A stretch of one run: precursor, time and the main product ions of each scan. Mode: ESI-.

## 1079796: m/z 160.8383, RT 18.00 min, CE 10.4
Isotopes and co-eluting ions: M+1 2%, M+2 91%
- TOP (above 60% of base peak): 160.837
- HIGH (25-60%): 134.031, 118.906
- MID (5-25%): 117.986
- LOW (below 5%): 119.016

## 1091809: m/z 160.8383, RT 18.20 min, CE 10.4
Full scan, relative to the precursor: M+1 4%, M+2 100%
- TOP (above 60% of base peak): 160.838

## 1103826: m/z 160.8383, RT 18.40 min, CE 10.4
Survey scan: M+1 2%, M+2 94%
- TOP (above 60% of base peak): 160.837
- MID (5-25%): 142.854, 119.035, 118.924, 118.883

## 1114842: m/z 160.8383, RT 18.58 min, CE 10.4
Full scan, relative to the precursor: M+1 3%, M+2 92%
- TOP (above 60% of base peak): 160.837
- MID (5-25%): 118.023

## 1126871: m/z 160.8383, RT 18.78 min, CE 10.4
- TOP (above 60% of base peak): 160.838
- MID (5-25%): 140.929, 119.007, 118.910, 118.022

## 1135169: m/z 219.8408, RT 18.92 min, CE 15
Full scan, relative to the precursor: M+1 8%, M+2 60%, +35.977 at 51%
- TOP (above 60% of base peak): 203.823, 201.829, 166.862
- HIGH (25-60%): 201.811, 184.945, 168.853, 156.908, 138.939
- MID (5-25%): 219.842, 202.832, 185.871, 185.858, 184.864, 176.918, 174.900, 160.989, 158.948, 158.904, 156.954, 154.990, 143.846, 141.857, 140.956, 140.855, 138.961, 122.948, 112.983, 104.994

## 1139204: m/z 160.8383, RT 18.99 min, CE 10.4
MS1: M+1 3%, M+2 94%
- TOP (above 60% of base peak): 160.838
- MID (5-25%): 158.076, 118.916

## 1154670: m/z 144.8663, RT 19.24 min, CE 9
- TOP (above 60% of base peak): 144.863, 100.954
- HIGH (25-60%): 118.046
- MID (5-25%): 104.036, 102.032

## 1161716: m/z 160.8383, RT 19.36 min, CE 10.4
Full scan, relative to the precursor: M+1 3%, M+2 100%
- TOP (above 60% of base peak): 160.838
- MID (5-25%): 118.920

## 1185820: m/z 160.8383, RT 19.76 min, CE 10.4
- TOP (above 60% of base peak): 118.027
- HIGH (25-60%): 156.819, 118.982

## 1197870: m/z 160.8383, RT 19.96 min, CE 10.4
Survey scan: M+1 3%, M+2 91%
- TOP (above 60% of base peak): 160.839
- MID (5-25%): 142.987

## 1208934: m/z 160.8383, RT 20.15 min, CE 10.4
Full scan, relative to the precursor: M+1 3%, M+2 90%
- TOP (above 60% of base peak): 160.837
- HIGH (25-60%): 125.867, 118.922, 116.918
- MID (5-25%): 127.830, 118.017

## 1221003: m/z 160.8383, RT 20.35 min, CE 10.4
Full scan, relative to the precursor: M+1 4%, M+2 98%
- TOP (above 60% of base peak): 160.837, 140.918
- HIGH (25-60%): 143.887, 118.023, 116.917
- MID (5-25%): 140.962, 119.047

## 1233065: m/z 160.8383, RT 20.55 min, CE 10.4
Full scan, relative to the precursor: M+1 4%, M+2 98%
- TOP (above 60% of base peak): 160.837
- MID (5-25%): 142.987, 119.024, 105.032

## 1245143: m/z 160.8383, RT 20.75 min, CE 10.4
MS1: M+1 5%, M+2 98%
- TOP (above 60% of base peak): 160.838, 147.894
- MID (5-25%): 143.860, 118.920

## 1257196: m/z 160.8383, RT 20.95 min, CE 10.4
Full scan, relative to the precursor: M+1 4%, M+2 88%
- TOP (above 60% of base peak): 160.838
- MID (5-25%): 117.948, 116.917
- LOW (below 5%): 142.915

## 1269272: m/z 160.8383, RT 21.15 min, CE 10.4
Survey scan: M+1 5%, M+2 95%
- TOP (above 60% of base peak): 160.839
- HIGH (25-60%): 145.878, 119.048, 118.027
- MID (5-25%): 140.993

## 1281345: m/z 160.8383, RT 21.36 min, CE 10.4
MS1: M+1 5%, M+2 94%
- TOP (above 60% of base peak): 160.837
- MID (5-25%): 116.891

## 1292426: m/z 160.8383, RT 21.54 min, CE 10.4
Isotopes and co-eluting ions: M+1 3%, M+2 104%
- TOP (above 60% of base peak): 160.839
- HIGH (25-60%): 118.982
- MID (5-25%): 118.031
- LOW (below 5%): 119.003

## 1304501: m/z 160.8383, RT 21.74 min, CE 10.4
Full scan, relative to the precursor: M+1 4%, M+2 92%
- TOP (above 60% of base peak): 160.835
- MID (5-25%): 129.855, 119.009, 118.008

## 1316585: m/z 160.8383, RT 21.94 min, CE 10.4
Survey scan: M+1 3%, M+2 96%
- TOP (above 60% of base peak): 160.839
- HIGH (25-60%): 118.027
- MID (5-25%): 147.891, 134.886, 120.033, 118.008, 116.929

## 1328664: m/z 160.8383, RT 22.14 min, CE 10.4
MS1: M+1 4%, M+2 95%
- TOP (above 60% of base peak): 160.838
- MID (5-25%): 118.016, 116.925

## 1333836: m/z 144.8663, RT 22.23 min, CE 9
- TOP (above 60% of base peak): 144.866
- HIGH (25-60%): 144.882

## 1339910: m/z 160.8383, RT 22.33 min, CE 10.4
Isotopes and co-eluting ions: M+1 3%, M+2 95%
- TOP (above 60% of base peak): 160.840
- MID (5-25%): 160.806

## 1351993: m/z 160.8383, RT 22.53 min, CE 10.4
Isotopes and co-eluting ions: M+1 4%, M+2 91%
- TOP (above 60% of base peak): 160.837
- HIGH (25-60%): 119.020
- MID (5-25%): 145.887, 143.001

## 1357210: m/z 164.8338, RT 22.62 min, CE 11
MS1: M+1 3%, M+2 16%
- TOP (above 60% of base peak): 164.830
- HIGH (25-60%): 120.935
- MID (5-25%): 150.973, 146.965, 138.034, 130.864, 124.942, 122.934, 122.892, 116.981
- LOW (below 5%): 122.961, 109.031

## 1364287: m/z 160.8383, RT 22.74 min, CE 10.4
- TOP (above 60% of base peak): 160.839
- MID (5-25%): 142.983, 125.842, 119.887

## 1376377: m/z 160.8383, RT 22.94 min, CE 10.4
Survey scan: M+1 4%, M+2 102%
- TOP (above 60% of base peak): 160.837
- MID (5-25%): 143.888, 118.027, 118.012

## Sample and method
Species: Homo sapiens
Mass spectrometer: Agilent 6550 QTOF
Method: RPLC negative mode
Material: follicular fluid
Clinical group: unexplained infertility
This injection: sample source: Follicular fluid; fertility status: UI
Study: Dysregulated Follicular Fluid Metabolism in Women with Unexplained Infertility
